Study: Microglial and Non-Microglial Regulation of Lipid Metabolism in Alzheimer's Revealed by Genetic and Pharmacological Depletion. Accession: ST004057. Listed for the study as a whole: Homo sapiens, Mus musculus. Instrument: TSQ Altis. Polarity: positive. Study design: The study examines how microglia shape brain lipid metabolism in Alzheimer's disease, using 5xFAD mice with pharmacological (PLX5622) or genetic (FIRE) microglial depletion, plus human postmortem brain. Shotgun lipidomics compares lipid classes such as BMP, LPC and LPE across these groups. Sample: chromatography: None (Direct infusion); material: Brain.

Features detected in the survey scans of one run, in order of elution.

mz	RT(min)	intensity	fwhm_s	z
977.5	6.10	3.7e5	34	-
904.0	6.10	3.6e5	26	-
969.9	6.10	3.4e5	9	-
928.8	6.10	3.2e5	14	-
965.4	6.11	3.8e5	82	-
915.6	6.13	3.8e5	17	-
872.0	6.13	3.5e5	11	-
875.0	6.13	3.1e5	4	-
987.1	6.13	3.0e5	9	-
846.7	6.14	3.8e5	8	-
943.5	6.14	3.7e5	7	-
662.6	6.14	3.5e5	11	-
960.9	6.14	3.2e5	5	-
714.1	6.14	3.2e5	7	-
950.6	6.15	3.2e5	7	-
959.9	6.15	3.1e5	6	-
702.8	6.15	2.5e5	8	-
861.8	6.17	3.7e5	9	-
953.9	6.17	3.4e5	16	-
650.3	6.17	3.3e5	8	-
710.1	6.17	3.0e5	8	-
919.0	6.18	3.6e5	12	-
895.1	6.18	3.5e5	6	-
630.7	6.18	3.3e5	7	-
915.0	6.19	3.8e5	14	-
645.0	6.19	3.7e5	9	-
939.1	6.19	3.6e5	29	-
890.8	6.19	3.4e5	17	-
624.4	6.19	3.2e5	5	-
971.5	6.19	3.1e5	14	-
686.8	6.19	2.6e5	4	-
908.6	6.21	3.7e5	6	-
715.0	6.21	3.7e5	20	-
646.1	6.21	3.1e5	3	-
609.6	6.21	2.9e5	6	-
983.2	6.22	3.7e5	37	-
838.9	6.22	3.6e5	6	-
916.2	6.23	3.8e5	26	-
628.6	6.25	3.0e5	12	-
985.1	6.26	3.7e5	10	-
998.0	6.26	3.4e5	12	-
630.7	6.26	3.4e5	5	-
616.1	6.26	2.0e5	6	-
844.1	6.27	3.6e5	10	-
955.9	6.27	3.2e5	32	-
829.1	6.29	3.7e5	13	-
972.7	6.29	3.6e5	18	-
935.0	6.30	3.7e5	16	-
615.5	6.30	3.6e5	6	-
728.7	6.30	3.4e5	10	-
974.0	6.31	3.6e5	10	1
726.7	6.31	3.6e5	12	-
951.9	6.31	2.7e5	7	-
995.3	6.33	3.8e5	44	-
622.1	6.33	3.2e5	14	-
902.7	6.34	3.6e5	17	-
871.0	6.34	2.8e5	12	-
763.0	6.35	3.8e5	7	-
989.5	6.35	3.6e5	14	-
607.7	6.35	3.5e5	8	-
630.0	6.35	3.2e5	15	-
976.8	6.35	3.1e5	9	-
929.8	6.37	3.7e5	5	-
857.8	6.37	3.3e5	6	-
707.7	6.38	3.5e5	14	-
715.9	6.38	2.6e5	4	-
896.9	6.39	3.3e5	7	-
626.0	6.39	3.1e5	14	-
944.9	6.41	3.8e5	18	-
800.9	6.41	3.8e5	8	-
929.1	6.41	3.5e5	11	-
982.7	6.42	3.7e5	37	-
623.7	6.42	3.4e5	6	-
897.9	6.42	3.1e5	8	-
921.9	6.42	3.0e5	5	-
705.8	6.43	3.7e5	15	-
727.2	6.43	3.7e5	7	-
915.2	6.43	3.6e5	21	-
619.8	6.43	3.5e5	8	-
683.5	6.43	3.4e5	8	-
771.9	6.43	2.9e5	5	-
960.8	6.43	2.7e5	8	-
989.9	6.45	3.7e5	5	-
644.0	6.45	3.4e5	20	-
947.1	6.47	3.8e5	35	-
933.1	6.47	3.7e5	24	-
943.7	6.47	3.4e5	38	-
901.0	6.49	3.7e5	8	-
661.9	6.49	3.7e5	33	-
916.9	6.49	3.5e5	10	-
930.2	6.49	3.4e5	7	-
884.9	6.49	3.3e5	16	-
686.9	6.50	3.7e5	18	-
907.1	6.50	3.7e5	11	-
687.9	6.50	3.6e5	44	-
988.1	6.50	3.4e5	47	-
625.7	6.51	3.7e5	12	-
958.6	6.53	3.5e5	5	-
677.9	6.53	3.1e5	7	-
957.1	6.54	3.6e5	22	-
910.9	6.54	3.4e5	6	-
922.0	6.54	3.0e5	5	-
844.2	6.55	3.3e5	9	-
968.8	6.57	3.8e5	22	-
989.5	6.57	3.8e5	29	-
883.9	6.57	3.7e5	16	-
987.8	6.57	3.3e5	18	-
900.0	6.57	2.6e5	9	-
984.6	6.58	3.8e5	30	-
728.4	6.58	3.7e5	34	-
913.8	6.58	3.6e5	14	-
983.6	6.58	3.5e5	14	-
861.2	6.58	3.1e5	7	-
715.7	6.59	2.8e5	6	-
704.9	6.61	3.8e5	7	-
615.6	6.61	3.7e5	10	-
944.5	6.61	3.6e5	21	-
700.8	6.61	3.4e5	5	-
759.9	6.61	3.2e5	9	-
968.0	6.62	3.7e5	12	-
970.2	6.62	3.6e5	17	-
655.6	6.62	3.5e5	12	-
647.9	6.63	3.5e5	10	-
942.8	6.63	3.3e5	9	-
995.1	6.63	3.3e5	21	-
620.0	6.63	2.9e5	5	-
895.0	6.65	3.7e5	16	-
994.8	6.65	3.4e5	27	-
974.0	6.65	3.2e5	11	-
727.0	6.65	3.2e5	10	-
622.0	6.66	3.7e5	6	-
918.9	6.66	3.5e5	18	-
627.9	6.66	2.3e5	6	-
726.0	6.66	2.2e5	10	-
923.1	6.67	3.6e5	41	-
845.9	6.69	3.7e5	7	-
698.9	6.69	3.5e5	12	-
925.9	6.69	3.2e5	15	-
980.8	6.69	3.1e5	7	-
744.1	6.70	3.5e5	8	-
720.3	6.71	3.6e5	14	-
934.0	6.71	3.5e5	12	-
903.0	6.71	3.2e5	11	-
984.1	6.73	3.8e5	10	-
687.1	6.73	3.4e5	6	-
924.0	6.74	3.8e5	7	-
605.8	6.74	3.6e5	11	-
666.3	6.74	3.4e5	29	-
935.6	6.74	3.4e5	12	-
663.8	6.74	3.2e5	7	-
927.3	6.74	3.1e5	8	-
990.6	6.75	3.8e5	12	1
893.1	6.75	3.5e5	18	-
945.3	6.77	3.6e5	8	-
941.5	6.77	3.3e5	14	-
626.1	6.77	3.2e5	13	-
678.0	6.77	3.2e5	18	-
646.9	6.78	3.8e5	17	-
969.3	6.78	3.8e5	35	-
978.5	6.79	3.6e5	4	-
709.1	6.79	3.4e5	6	-
863.7	6.79	3.3e5	5	-
876.1	6.81	3.8e5	12	-
915.0	6.81	3.5e5	14	-
862.0	6.81	3.4e5	4	-
957.2	6.81	3.2e5	6	-
970.6	6.82	3.7e5	6	-
701.9	6.82	2.9e5	8	-
871.9	6.83	3.7e5	11	-
921.1	6.83	3.4e5	6	-
662.1	6.83	2.9e5	6	-
701.1	6.86	3.4e5	5	-
866.0	6.86	3.3e5	6	-
933.8	6.86	3.2e5	6	-
854.9	6.87	3.4e5	8	-
958.5	6.87	3.4e5	6	-
859.3	6.87	3.2e5	9	-
847.0	6.87	3.1e5	14	-
729.8	6.89	3.0e5	7	-
648.9	6.90	3.4e5	9	-
687.8	6.90	3.1e5	7	-
